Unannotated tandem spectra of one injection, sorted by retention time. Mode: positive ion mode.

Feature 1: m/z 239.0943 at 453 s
136.0513 : 10; 167.0552 : 12; 189.0088 : 11; 192.9143 : 8; 221.0870 : 30; 222.0735 : 8; 223.0490 : 16; 225.0315 : 10; 234.9345 : 8; 239.0932 : 100

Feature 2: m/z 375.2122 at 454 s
161.0955 : 10; 182.0845 : 12; 271.0677 : 11; 303.1753 : 10; 329.1758 : 46; 330.1744 : 21; 333.1450 : 12; 340.1986 : 11; 373.1257 : 11; 375.2126 : 100

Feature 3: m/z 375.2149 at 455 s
149.1314 : 17; 264.1969 : 18; 273.1556 : 17; 285.1042 : 23; 307.0967 : 17; 327.1992 : 14; 329.1758 : 48; 330.1755 : 29; 365.1876 : 14; 375.2136 : 100

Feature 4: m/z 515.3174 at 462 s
102.0906 : 6; 223.0900 : 6; 308.2290 : 7; 312.2912 : 39; 313.2899 : 9; 396.1861 : 6; 512.3932 : 47; 513.2647 : 9; 513.3972 : 21; 515.3184 : 100

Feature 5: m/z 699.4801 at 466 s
147.0908 : 6; 179.1360 : 7; 321.0048 : 4; 341.1422 : 5; 360.1057 : 8; 361.2340 : 100; 362.2376 : 27; 464.0990 : 5; 475.9807 : 8; 539.3761 : 17

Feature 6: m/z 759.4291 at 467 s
175.1492 : 11; 361.2320 : 20; 388.2001 : 11; 419.1750 : 9; 421.8315 : 10; 429.2262 : 10; 465.1985 : 18; 520.2973 : 10; 535.2852 : 17; 759.4325 : 100

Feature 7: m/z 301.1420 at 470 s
95.0147 : 12; 97.0661 : 11; 149.0311 : 16; 191.0063 : 11; 215.0576 : 15; 235.1204 : 12; 255.1215 : 14; 267.0951 : 20; 270.9900 : 12; 301.1444 : 100

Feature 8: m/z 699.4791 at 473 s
211.0313 : 9; 223.1177 : 6; 239.1689 : 8; 313.1947 : 9; 359.2162 : 16; 361.2332 : 100; 362.0178 : 6; 362.2432 : 18; 363.2319 : 6; 528.2291 : 6

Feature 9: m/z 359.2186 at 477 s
166.9576 : 10; 274.0012 : 4; 359.2197 : 100

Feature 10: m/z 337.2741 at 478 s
91.0528 : 12; 95.0497 : 13; 95.1123 : 15; 156.9325 : 13; 157.0925 : 11; 177.1225 : 20; 264.2102 : 12; 317.1725 : 14; 320.2478 : 15; 337.2775 : 100

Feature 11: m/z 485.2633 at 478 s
83.0877 : 6; 119.0903 : 7; 148.9982 : 25; 149.9970 : 8; 175.1540 : 10; 310.0730 : 10; 337.2781 : 25; 360.2479 : 6; 404.2133 : 7; 485.2675 : 100

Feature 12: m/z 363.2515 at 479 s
197.1016 : 15; 223.0636 : 8; 260.9386 : 7; 301.6754 : 7; 337.2764 : 7; 347.9856 : 7; 351.2533 : 9; 361.1847 : 19; 361.2433 : 7; 363.2474 : 100

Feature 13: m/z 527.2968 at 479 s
124.9934 : 11; 129.0680 : 12; 130.0276 : 15; 155.0955 : 10; 250.9363 : 10; 316.1606 : 10; 339.0623 : 9; 471.4202 : 15; 525.3772 : 11; 527.2955 : 100

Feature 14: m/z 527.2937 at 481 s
93.0694 : 11; 131.0488 : 12; 178.9655 : 12; 202.9294 : 9; 247.1289 : 20; 274.9145 : 12; 449.2567 : 11; 465.0382 : 9; 505.4953 : 13; 527.3015 : 100

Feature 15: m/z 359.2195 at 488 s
91.0362 : 5; 148.1198 : 5; 158.0109 : 5; 183.0429 : 6; 311.1876 : 6; 319.1464 : 5; 327.8072 : 7; 337.2738 : 9; 345.0020 : 7; 359.2185 : 100

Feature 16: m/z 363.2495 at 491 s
198.1129 : 6; 204.1546 : 6; 263.1325 : 10; 291.9315 : 6; 301.9886 : 7; 319.1858 : 6; 333.6599 : 6; 359.1335 : 6; 361.2381 : 14; 363.2481 : 100

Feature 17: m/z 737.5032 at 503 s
135.0766 : 3; 137.0763 : 3; 177.0466 : 3; 281.1858 : 3; 392.2310 : 4; 488.2223 : 4; 505.3620 : 3; 516.2580 : 3; 734.5567 : 3; 737.4988 : 100

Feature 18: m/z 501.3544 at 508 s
218.9451 : 7; 313.1544 : 7; 314.2577 : 6; 330.9249 : 6; 374.1560 : 17; 374.2194 : 8; 374.6653 : 9; 478.1911 : 5; 487.3352 : 6; 501.3531 : 100

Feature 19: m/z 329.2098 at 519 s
235.0902 : 11; 255.1197 : 7; 259.0672 : 10; 265.0649 : 5; 284.9429 : 6; 329.2120 : 100

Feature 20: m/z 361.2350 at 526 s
94.0709 : 9; 143.0916 : 8; 180.0922 : 4; 255.2385 : 7; 295.1571 : 4; 306.0641 : 5; 309.1450 : 5; 356.7834 : 7; 361.2389 : 100

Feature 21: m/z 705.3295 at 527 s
433.2039 : 4; 447.1628 : 6; 447.2238 : 8; 475.2166 : 11; 476.2350 : 5; 535.2308 : 19; 607.2532 : 5; 608.2625 : 100; 609.2653 : 23; 610.2696 : 19

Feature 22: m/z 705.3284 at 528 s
226.1554 : 15; 475.2123 : 30; 476.2200 : 17; 518.2116 : 18; 535.2249 : 23; 537.2385 : 16; 608.2660 : 100; 609.2704 : 34; 610.2684 : 28; 701.4655 : 17

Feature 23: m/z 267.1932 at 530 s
105.0296 : 17; 111.1181 : 14; 133.0944 : 17; 140.9577 : 11; 163.1516 : 12; 201.0198 : 10; 235.1403 : 18; 236.1162 : 12; 246.0914 : 13; 267.1916 : 100

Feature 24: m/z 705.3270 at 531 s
447.2135 : 19; 475.2112 : 29; 476.2145 : 14; 477.2136 : 10; 535.2322 : 18; 549.2591 : 6; 607.2700 : 6; 608.2621 : 100; 609.2626 : 25; 610.2795 : 6

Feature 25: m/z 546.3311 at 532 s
263.0492 : 26; 264.0110 : 13; 264.0516 : 13; 319.1053 : 29; 375.1711 : 79; 376.1755 : 13; 431.2333 : 45; 432.2264 : 19; 487.2957 : 100; 488.3010 : 24

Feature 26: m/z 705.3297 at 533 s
475.2096 : 34; 505.2266 : 11; 535.2283 : 16; 536.2314 : 10; 549.2512 : 11; 580.7484 : 9; 608.2626 : 100; 609.2618 : 40; 610.2739 : 18; 702.4606 : 9

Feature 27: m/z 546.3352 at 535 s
263.0479 : 24; 319.1091 : 29; 375.1736 : 100; 376.1758 : 21; 384.7458 : 14; 431.2323 : 29; 432.2431 : 17; 487.2990 : 55; 488.2993 : 20; 509.2780 : 16

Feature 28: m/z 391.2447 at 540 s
123.9732 : 5; 133.0965 : 5; 231.0817 : 3; 303.1795 : 11; 335.0870 : 4; 343.7062 : 4; 344.1884 : 5; 371.2301 : 4; 383.7905 : 4; 391.2462 : 100

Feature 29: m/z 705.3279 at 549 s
415.1779 : 9; 447.2152 : 11; 461.2075 : 9; 475.2177 : 26; 476.2179 : 15; 490.2006 : 9; 535.2233 : 10; 608.2624 : 100; 609.2667 : 29; 702.4565 : 10

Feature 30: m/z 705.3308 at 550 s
475.2178 : 14; 476.2287 : 17; 492.8208 : 13; 535.2464 : 20; 549.2267 : 14; 580.7319 : 11; 607.2507 : 12; 608.2623 : 100; 609.2643 : 15; 611.2793 : 14

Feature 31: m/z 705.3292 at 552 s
446.1625 : 9; 448.2235 : 11; 475.2126 : 31; 476.2101 : 11; 535.2353 : 14; 549.2424 : 10; 549.2618 : 11; 607.2538 : 12; 608.2637 : 100; 609.2671 : 42

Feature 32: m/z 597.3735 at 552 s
247.1290 : 10; 303.1678 : 6; 317.2027 : 7; 346.2350 : 7; 426.1281 : 6; 459.2567 : 6; 468.3716 : 6; 545.8042 : 6; 547.3427 : 6; 597.3744 : 100

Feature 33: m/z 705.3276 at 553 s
418.1879 : 10; 447.2132 : 6; 458.1782 : 6; 475.2197 : 17; 535.2258 : 16; 549.2354 : 10; 607.2520 : 5; 608.2582 : 100; 609.2667 : 33; 702.4519 : 13

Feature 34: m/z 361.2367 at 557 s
175.9767 : 8; 183.0347 : 10; 190.0381 : 7; 237.1519 : 8; 323.2316 : 8; 327.1709 : 14; 343.2201 : 18; 343.3178 : 10; 344.2176 : 10; 361.2359 : 100

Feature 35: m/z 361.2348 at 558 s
102.9796 : 10; 121.0839 : 11; 152.1147 : 9; 164.9534 : 7; 319.9340 : 7; 343.2288 : 35; 359.1859 : 6; 361.2386 : 100

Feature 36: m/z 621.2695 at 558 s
419.1876 : 10; 431.2190 : 9; 433.1972 : 10; 447.2143 : 8; 475.2188 : 17; 521.2631 : 9; 522.2654 : 13; 547.2313 : 13; 594.2911 : 8; 621.2723 : 100

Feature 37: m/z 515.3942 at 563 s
112.0267 : 7; 130.9989 : 6; 231.1422 : 19; 232.1509 : 8; 313.2036 : 23; 331.2161 : 24; 332.2113 : 8; 350.2585 : 100; 350.7568 : 71; 351.2577 : 9

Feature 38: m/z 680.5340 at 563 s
313.2048 : 3; 331.2163 : 4; 350.2592 : 21; 350.7568 : 4; 353.2661 : 100; 354.2705 : 12; 515.3955 : 5; 515.8925 : 5

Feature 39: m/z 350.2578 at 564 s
85.0982 : 9; 112.0319 : 9; 149.0121 : 14; 223.0419 : 22; 239.2466 : 10; 295.1964 : 20; 311.2245 : 10; 313.2036 : 24; 331.2094 : 15; 350.2587 : 100

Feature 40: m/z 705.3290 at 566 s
271.1347 : 7; 447.2140 : 10; 448.2126 : 13; 475.2144 : 34; 503.2116 : 8; 535.2316 : 34; 608.2001 : 7; 608.2634 : 100; 609.2607 : 31; 703.4722 : 11

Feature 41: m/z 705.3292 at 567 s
311.1363 : 9; 335.2238 : 10; 419.1878 : 11; 474.9597 : 10; 475.2167 : 26; 476.2143 : 10; 511.3680 : 9; 549.2577 : 11; 608.2609 : 100; 609.2543 : 38

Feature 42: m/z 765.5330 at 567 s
109.0993 : 7; 178.0691 : 9; 201.1410 : 9; 209.0819 : 7; 254.1018 : 7; 294.9882 : 7; 420.7924 : 9; 682.3418 : 9; 761.5590 : 7; 765.5256 : 100

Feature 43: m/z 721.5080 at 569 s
109.1001 : 4; 111.0745 : 4; 195.1321 : 4; 336.2718 : 4; 343.0516 : 4; 398.2593 : 4; 402.9950 : 4; 617.5857 : 7; 719.4868 : 4; 721.5092 : 100

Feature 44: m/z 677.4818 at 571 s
96.9202 : 9; 101.0550 : 8; 275.0309 : 9; 277.1422 : 7; 334.9654 : 8; 363.1487 : 11; 369.1848 : 7; 393.2441 : 12; 454.9778 : 8; 677.4815 : 100

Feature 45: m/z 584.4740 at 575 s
89.0612 : 55; 133.0867 : 66; 160.9892 : 77; 223.0902 : 55; 269.0470 : 75; 403.0241 : 57; 412.2040 : 55; 509.3244 : 59; 567.4476 : 66; 584.4656 : 100

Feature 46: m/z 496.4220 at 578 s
187.0664 : 47; 330.3054 : 38; 332.1601 : 40; 337.2077 : 49; 367.1839 : 38; 379.2802 : 36; 475.2994 : 47; 479.3843 : 76; 479.4191 : 100; 496.4279 : 65

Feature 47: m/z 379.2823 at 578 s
129.0479 : 8; 143.0121 : 7; 143.0834 : 9; 145.0146 : 7; 209.1223 : 8; 223.0922 : 6; 247.1708 : 7; 337.2045 : 11; 339.1742 : 7; 379.2830 : 100

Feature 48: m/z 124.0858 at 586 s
82.9257 : 3; 124.0855 : 100

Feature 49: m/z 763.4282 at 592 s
95.0843 : 19; 239.2392 : 16; 281.1735 : 100; 282.1872 : 20; 313.2726 : 39; 467.3631 : 9; 507.1866 : 12; 519.4102 : 47; 520.4014 : 22; 717.3275 : 9

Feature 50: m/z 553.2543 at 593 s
131.0839 : 9; 267.1811 : 16; 378.7232 : 8; 405.1804 : 11; 435.2236 : 9; 491.2764 : 8; 493.2823 : 8; 513.2711 : 16; 536.9802 : 8; 553.2499 : 100

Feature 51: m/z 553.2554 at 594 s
246.0140 : 23; 257.0658 : 9; 264.8934 : 12; 418.1602 : 13; 419.1902 : 15; 420.1916 : 10; 445.2794 : 11; 514.2789 : 11; 551.2266 : 10; 553.2599 : 100

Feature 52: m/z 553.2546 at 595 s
143.0406 : 8; 155.0990 : 8; 245.1496 : 8; 252.1370 : 6; 262.0561 : 7; 273.0882 : 10; 339.2527 : 7; 458.1781 : 8; 509.3015 : 8; 553.2547 : 100

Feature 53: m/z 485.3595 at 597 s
97.0642 : 11; 202.9591 : 10; 288.1258 : 11; 319.1143 : 10; 323.1458 : 9; 349.0508 : 11; 367.3364 : 10; 443.2592 : 22; 481.9754 : 12; 485.3559 : 100

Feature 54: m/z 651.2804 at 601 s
475.1821 : 14; 490.1994 : 16; 573.2081 : 20; 573.2544 : 37; 593.2798 : 51; 594.2902 : 54; 595.2784 : 23; 633.2726 : 38; 649.2797 : 14; 651.2839 : 100

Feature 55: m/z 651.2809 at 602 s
487.2129 : 19; 523.4086 : 23; 573.2447 : 29; 593.2679 : 28; 594.2759 : 20; 633.2714 : 40; 634.2752 : 18; 647.4688 : 18; 648.4732 : 32; 651.2798 : 100

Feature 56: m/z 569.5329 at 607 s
109.0249 : 5; 118.0771 : 5; 295.2776 : 8; 317.2557 : 9; 422.2404 : 6; 483.1829 : 12; 498.2047 : 20; 499.2049 : 7; 499.2370 : 11; 569.5355 : 100

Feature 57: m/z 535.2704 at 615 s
405.2112 : 4; 419.1922 : 4; 419.2280 : 4; 420.2283 : 4; 433.2039 : 6; 435.2504 : 5; 447.2224 : 15; 507.2672 : 5; 508.2775 : 4; 535.2691 : 100

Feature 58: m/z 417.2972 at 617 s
91.0523 : 7; 121.0585 : 8; 297.0685 : 8; 327.1516 : 10; 361.0236 : 8; 378.3050 : 9; 399.2937 : 33; 400.2677 : 10; 415.3044 : 10; 417.2981 : 100

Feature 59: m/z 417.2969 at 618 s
123.0431 : 7; 359.0335 : 6; 381.2519 : 9; 399.2910 : 20; 400.2856 : 11; 400.3145 : 7; 401.3064 : 9; 415.2729 : 8; 415.3899 : 11; 417.3016 : 100

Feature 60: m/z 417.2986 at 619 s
204.0229 : 8; 249.0697 : 11; 333.1703 : 9; 339.2044 : 9; 371.3420 : 12; 380.2553 : 12; 399.2848 : 18; 401.8950 : 8; 415.2310 : 11; 417.2936 : 100

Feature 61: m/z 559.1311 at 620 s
226.0364 : 16; 227.0162 : 11; 227.0419 : 16; 267.9964 : 11; 286.0107 : 17; 298.0974 : 13; 300.0725 : 16; 373.0910 : 18; 451.3099 : 13; 559.1362 : 100

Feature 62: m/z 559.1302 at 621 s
135.1188 : 6; 223.0584 : 5; 225.0578 : 5; 285.0204 : 5; 287.0214 : 9; 344.0376 : 5; 357.0658 : 5; 371.1111 : 6; 373.0934 : 12; 559.1286 : 100

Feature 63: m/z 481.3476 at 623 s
85.0910 : 5; 177.0854 : 5; 479.3406 : 9; 481.3469 : 100

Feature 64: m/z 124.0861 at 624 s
123.0958 : 15; 123.9614 : 17; 124.0352 : 30; 124.0862 : 100

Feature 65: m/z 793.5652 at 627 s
163.1128 : 5; 177.1169 : 4; 199.0622 : 4; 308.2942 : 4; 353.2926 : 4; 409.1020 : 6; 666.4535 : 4; 763.5325 : 4; 772.5872 : 5; 793.5603 : 100

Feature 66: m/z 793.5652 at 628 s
106.9653 : 6; 155.0748 : 4; 311.8609 : 6; 330.1668 : 6; 381.1933 : 6; 533.3984 : 7; 582.2899 : 4; 741.8005 : 5; 790.4393 : 4; 793.5667 : 100

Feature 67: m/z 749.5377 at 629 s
139.9952 : 2; 145.0988 : 2; 177.1153 : 2; 184.1211 : 2; 467.3696 : 3; 507.3880 : 2; 729.5563 : 2; 745.5844 : 2; 746.5862 : 4; 749.5396 : 100

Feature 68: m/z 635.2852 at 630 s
445.2061 : 10; 446.2208 : 6; 519.2412 : 7; 547.2432 : 5; 559.2396 : 5; 575.2613 : 26; 576.2715 : 10; 607.2797 : 8; 632.4332 : 5; 635.2852 : 100

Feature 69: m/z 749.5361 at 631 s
191.1526 : 8; 223.0637 : 7; 233.0220 : 7; 282.1972 : 7; 317.1467 : 7; 408.7454 : 7; 507.4330 : 7; 508.4181 : 7; 589.4810 : 11; 749.5347 : 100

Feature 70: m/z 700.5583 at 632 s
87.0444 : 22; 89.0579 : 34; 133.0825 : 25; 181.0134 : 13; 280.0943 : 12; 283.1226 : 12; 573.4869 : 33; 683.5349 : 15; 684.5658 : 13; 700.5535 : 100

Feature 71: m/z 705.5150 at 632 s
177.1146 : 2; 245.1286 : 1; 453.0357 : 1; 481.3055 : 1; 487.3562 : 1; 504.4013 : 1; 577.2974 : 1; 608.2722 : 1; 653.4678 : 1; 705.5148 : 100

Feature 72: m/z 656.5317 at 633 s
89.0593 : 32; 227.1141 : 30; 309.1884 : 23; 338.1735 : 22; 373.9258 : 22; 415.2450 : 36; 452.2269 : 24; 491.2078 : 27; 555.2309 : 21; 656.5298 : 100

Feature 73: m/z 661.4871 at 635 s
495.2600 : 1; 496.2697 : 1; 535.3438 : 1; 594.3069 : 1; 607.3682 : 1; 645.9003 : 1; 656.5223 : 1; 657.5484 : 3; 658.5513 : 2; 661.4859 : 100

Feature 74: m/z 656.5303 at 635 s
133.0844 : 26; 155.1666 : 30; 159.1221 : 25; 177.1087 : 27; 366.0197 : 25; 463.0812 : 28; 507.3947 : 26; 529.3721 : 25; 639.4946 : 36; 656.5316 : 100

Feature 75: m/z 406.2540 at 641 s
103.0525 : 7; 118.0680 : 7; 167.1000 : 7; 195.1050 : 8; 196.1086 : 31; 197.1159 : 6; 261.2157 : 6; 276.0182 : 8; 288.1349 : 9; 406.2557 : 100

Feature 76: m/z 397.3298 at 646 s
158.0656 : 2; 227.0533 : 3; 395.2250 : 2; 395.2678 : 2; 397.3305 : 100

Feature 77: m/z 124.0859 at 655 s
82.9282 : 8; 115.9628 : 5; 124.0847 : 100

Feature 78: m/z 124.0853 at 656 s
81.0353 : 3; 102.9575 : 3; 115.9615 : 2; 116.9730 : 3; 124.0855 : 100

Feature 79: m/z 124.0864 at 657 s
102.9515 : 6; 124.0861 : 100

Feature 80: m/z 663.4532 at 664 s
327.0797 : 43; 383.1379 : 37; 439.2091 : 43; 440.2061 : 16; 495.2672 : 100; 496.2722 : 28; 551.3248 : 35; 607.3841 : 34; 608.4172 : 17; 663.4510 : 73

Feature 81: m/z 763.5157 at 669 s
101.0700 : 100; 102.0659 : 17; 206.0151 : 10; 251.0269 : 9; 293.1944 : 10; 305.8547 : 13; 383.1407 : 12; 476.1972 : 10; 495.2054 : 9; 760.5837 : 13

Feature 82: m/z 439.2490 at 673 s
121.0994 : 5; 193.1188 : 5; 201.1402 : 5; 337.1618 : 5; 352.6707 : 6; 353.1692 : 7; 353.6794 : 5; 355.6730 : 6; 380.7360 : 5; 439.2502 : 100

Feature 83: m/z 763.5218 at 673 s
101.0708 : 100; 102.0732 : 14; 299.0537 : 9; 315.0075 : 10; 475.8811 : 11; 495.2442 : 9; 551.3234 : 22; 663.4752 : 11; 761.4379 : 8; 763.5317 : 11

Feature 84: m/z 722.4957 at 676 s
327.0779 : 8; 383.1423 : 8; 439.2042 : 17; 440.2112 : 9; 495.2679 : 23; 551.3136 : 13; 552.3306 : 11; 663.4557 : 25; 685.4365 : 100; 686.4382 : 53

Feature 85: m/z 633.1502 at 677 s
295.1540 : 8; 299.0574 : 8; 300.0574 : 12; 356.0668 : 7; 374.0973 : 7; 421.2470 : 10; 551.3381 : 7; 595.2480 : 8; 609.4142 : 7; 633.1456 : 100

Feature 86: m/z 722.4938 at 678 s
327.0790 : 15; 383.1385 : 29; 495.2651 : 43; 551.3284 : 31; 552.3296 : 18; 607.3883 : 20; 663.4492 : 47; 664.4669 : 23; 685.4377 : 100; 686.4361 : 60

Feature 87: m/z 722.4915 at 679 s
327.0751 : 21; 383.1331 : 15; 439.1945 : 19; 495.2648 : 46; 551.3354 : 14; 607.3850 : 16; 663.4517 : 29; 664.4637 : 33; 685.4373 : 100; 686.4397 : 34

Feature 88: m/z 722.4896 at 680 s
383.1377 : 12; 439.2081 : 10; 495.2708 : 30; 551.3163 : 16; 552.3293 : 11; 607.3879 : 9; 663.4558 : 27; 664.4493 : 10; 685.4359 : 100; 686.4425 : 42

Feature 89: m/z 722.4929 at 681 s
383.1416 : 12; 439.2084 : 14; 495.2754 : 9; 551.3235 : 13; 607.3929 : 15; 663.4502 : 16; 664.4480 : 8; 665.4642 : 7; 685.4379 : 100; 686.4412 : 20

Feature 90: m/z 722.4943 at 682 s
383.1314 : 14; 439.2031 : 24; 495.2658 : 26; 551.3323 : 33; 552.3323 : 16; 607.3921 : 18; 663.4567 : 53; 664.4568 : 18; 685.4346 : 100; 686.4405 : 38

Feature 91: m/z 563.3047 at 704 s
403.1893 : 6; 418.2115 : 6; 419.2271 : 14; 433.2038 : 9; 435.2603 : 9; 436.2577 : 8; 447.2148 : 11; 462.2385 : 6; 535.2748 : 11; 563.3033 : 100

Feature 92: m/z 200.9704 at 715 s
153.9585 : 46; 159.9346 : 18; 159.9598 : 16; 177.9577 : 15; 177.9874 : 16; 178.9566 : 17; 182.9607 : 51; 189.0738 : 14; 194.9845 : 16; 200.9718 : 100

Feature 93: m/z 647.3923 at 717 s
151.0340 : 33; 256.9453 : 31; 265.1524 : 27; 307.1489 : 26; 367.8826 : 24; 368.8016 : 25; 518.3870 : 42; 644.3990 : 34; 644.4511 : 28; 645.4734 : 100

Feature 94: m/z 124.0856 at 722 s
83.0596 : 2; 84.0413 : 2; 100.9485 : 1; 111.9984 : 2; 124.0864 : 100

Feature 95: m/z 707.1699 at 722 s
225.0535 : 7; 301.0589 : 9; 341.0116 : 11; 342.0463 : 7; 344.9001 : 9; 353.9584 : 9; 360.0349 : 10; 373.1011 : 7; 582.9752 : 7; 707.1689 : 100

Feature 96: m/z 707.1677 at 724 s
223.0715 : 4; 315.1552 : 5; 353.0932 : 4; 355.0728 : 5; 371.7759 : 5; 374.0989 : 5; 374.1961 : 4; 430.0776 : 4; 447.1639 : 4; 707.1697 : 100

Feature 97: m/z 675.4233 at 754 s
81.0395 : 7; 111.0456 : 10; 177.0870 : 6; 184.8861 : 6; 277.1093 : 5; 386.6878 : 6; 453.9815 : 6; 520.1152 : 6; 672.4987 : 6; 675.4189 : 100

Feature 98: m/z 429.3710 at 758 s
145.0269 : 14; 149.0916 : 11; 151.1477 : 14; 165.0864 : 36; 175.1140 : 12; 317.8290 : 12; 358.8877 : 11; 414.3547 : 11; 420.2705 : 12; 429.3766 : 100

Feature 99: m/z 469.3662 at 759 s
164.0398 : 8; 184.9810 : 12; 195.0385 : 7; 209.0844 : 12; 295.8938 : 9; 302.7729 : 12; 316.1470 : 13; 351.1505 : 7; 467.2636 : 10; 469.3633 : 100

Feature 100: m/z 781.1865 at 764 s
223.0657 : 6; 225.0408 : 5; 297.0833 : 6; 301.0608 : 5; 355.0768 : 5; 371.0987 : 6; 372.0995 : 8; 373.1008 : 10; 779.4899 : 9; 781.1888 : 100

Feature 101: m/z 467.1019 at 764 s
194.0389 : 6; 226.0392 : 4; 267.0842 : 6; 274.1060 : 4; 283.1090 : 4; 285.8265 : 4; 309.9747 : 3; 317.8658 : 4; 361.0389 : 5; 467.0983 : 100

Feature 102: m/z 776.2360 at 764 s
223.0633 : 54; 225.0478 : 35; 281.0499 : 31; 285.0062 : 28; 299.0594 : 75; 355.0722 : 45; 356.0745 : 38; 359.0278 : 46; 371.1000 : 100; 372.1012 : 36

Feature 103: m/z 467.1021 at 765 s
137.1293 : 1; 301.0742 : 1; 301.1009 : 1; 333.0837 : 1; 351.1119 : 1; 417.1111 : 1; 421.0936 : 1; 447.1014 : 1; 464.3732 : 1; 467.1015 : 100

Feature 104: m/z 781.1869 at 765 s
223.0693 : 13; 224.0632 : 10; 225.0469 : 10; 355.0679 : 14; 356.0714 : 10; 357.0709 : 10; 371.0970 : 16; 372.1039 : 8; 447.1288 : 10; 781.1897 : 100

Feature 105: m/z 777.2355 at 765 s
223.0611 : 36; 297.0832 : 64; 299.0600 : 100; 355.0820 : 37; 356.0699 : 41; 359.0280 : 51; 371.0989 : 45; 429.0866 : 34; 445.1183 : 72; 505.1042 : 31

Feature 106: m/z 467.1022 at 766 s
168.0553 : 4; 179.1059 : 3; 216.0015 : 3; 269.1905 : 4; 295.2234 : 3; 298.1072 : 3; 355.2903 : 3; 360.0624 : 3; 397.2313 : 3; 467.1027 : 100

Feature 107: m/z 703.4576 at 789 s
163.1042 : 14; 209.0650 : 9; 243.0311 : 14; 283.2779 : 11; 293.1093 : 8; 407.3593 : 7; 588.5664 : 9; 645.4713 : 9; 700.5182 : 8; 703.4572 : 100

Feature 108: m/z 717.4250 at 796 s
172.0120 : 14; 184.0725 : 16; 203.9301 : 18; 384.1510 : 16; 441.2141 : 30; 443.2262 : 16; 497.2835 : 100; 498.2794 : 51; 640.3862 : 16; 717.4263 : 90

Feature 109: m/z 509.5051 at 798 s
253.2689 : 11; 254.2503 : 84; 254.2825 : 11; 255.2501 : 15; 271.2780 : 19; 281.2958 : 30; 282.2780 : 96; 283.2799 : 20; 299.3093 : 26; 509.5079 : 100

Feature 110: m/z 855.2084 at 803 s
285.0080 : 16; 299.0622 : 19; 300.0629 : 19; 355.0660 : 18; 356.0668 : 14; 357.0652 : 12; 359.0243 : 13; 371.1018 : 33; 373.0964 : 26; 855.2082 : 100

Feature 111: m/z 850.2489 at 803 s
225.0421 : 32; 285.0103 : 26; 299.0630 : 52; 355.0707 : 76; 356.0717 : 40; 359.0285 : 43; 371.1021 : 100; 372.1030 : 24; 373.1021 : 35; 445.1161 : 48

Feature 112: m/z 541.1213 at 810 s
191.8947 : 2; 299.0518 : 4; 300.0610 : 6; 301.0643 : 10; 302.0610 : 2; 346.9723 : 2; 505.1051 : 6; 521.1376 : 10; 522.1454 : 4; 541.1228 : 100

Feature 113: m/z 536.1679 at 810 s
149.0409 : 24; 265.0175 : 21; 283.0322 : 24; 299.0602 : 100; 344.9804 : 21; 415.0278 : 20; 416.0369 : 22; 503.1138 : 27; 519.1448 : 21; 536.1667 : 24

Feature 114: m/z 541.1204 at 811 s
268.9917 : 4; 283.0515 : 3; 299.0610 : 5; 300.0695 : 3; 301.0562 : 9; 301.0861 : 3; 302.0616 : 3; 505.1032 : 6; 521.1371 : 4; 541.1207 : 100

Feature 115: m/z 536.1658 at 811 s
281.0517 : 31; 299.0616 : 100; 300.0592 : 20; 346.9696 : 18; 359.0286 : 20; 415.0360 : 29; 503.1072 : 62; 504.1080 : 27; 505.1100 : 20; 519.1450 : 24

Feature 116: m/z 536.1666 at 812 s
147.0639 : 16; 149.0401 : 21; 281.0504 : 25; 299.0616 : 100; 300.0625 : 19; 344.9759 : 24; 415.0392 : 15; 503.1049 : 21; 504.1020 : 17; 519.1407 : 31

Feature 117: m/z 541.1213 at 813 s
241.0883 : 5; 299.0592 : 13; 300.0662 : 11; 301.0604 : 10; 340.0710 : 5; 361.0207 : 7; 417.0373 : 8; 505.1164 : 7; 538.1602 : 8; 541.1185 : 100

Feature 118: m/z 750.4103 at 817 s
147.0574 : 8; 147.1187 : 8; 387.2104 : 9; 471.1467 : 8; 693.3434 : 15; 709.3807 : 100; 710.3867 : 30; 710.4332 : 10; 711.3895 : 24; 712.3758 : 21

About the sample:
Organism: Citrus sinensis
Instrument: maXis 4G
Extract: ethanol
Material: leaf
Strain: Valencia orange
Dataset: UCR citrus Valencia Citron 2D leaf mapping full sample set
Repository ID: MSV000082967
